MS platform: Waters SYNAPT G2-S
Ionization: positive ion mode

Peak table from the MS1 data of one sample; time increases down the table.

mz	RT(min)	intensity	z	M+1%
227.138	2.76	8.4e2	-	-
150.055	2.76	8.3e2	-	-
107.085	2.76	8.0e2	-	-
170.093	2.76	8.0e2	-	-
173.107	2.76	7.9e2	-	-
270.089	2.76	7.8e2	-	-
217.134	2.76	7.4e2	-	-
249.123	2.76	7.4e2	-	-
193.133	2.76	7.2e2	-	-
121.101	2.76	6.9e2	-	-
105.070	2.76	6.7e2	-	-
168.066	2.76	6.4e2	-	-
238.106	2.76	6.1e2	-	-
236.128	2.76	5.7e2	-	-
151.075	2.76	5.5e2	-	-
129.068	2.76	5.3e2	-	-
195.174	2.76	5.2e2	-	-
145.101	2.76	5.1e2	-	-
125.096	2.76	5.0e2	-	-
165.102	2.76	4.8e2	-	-
248.129	2.76	4.8e2	-	-
123.081	2.76	4.6e2	-	-
503.117	2.76	4.5e2	-	-
159.117	2.76	4.4e2	-	-
117.070	2.76	4.3e2	-	-
324.155	2.77	1.8e3	-	-
236.055	2.77	1.6e3	-	-
208.098	2.77	1.2e3	-	-
253.154	2.77	9.6e2	-	-
149.096	2.77	9.5e2	-	-
108.047	2.77	9.4e2	-	-
305.149	2.77	8.1e2	-	-
190.144	2.77	7.6e2	-	-
259.075	2.77	6.9e2	-	-
188.103	2.77	6.2e2	-	-
197.093	2.77	6.2e2	-	-
311.176	2.77	6.1e2	-	-
223.107	2.77	5.8e2	-	-
333.147	2.77	5.7e2	-	-
144.139	2.77	4.8e2	-	-
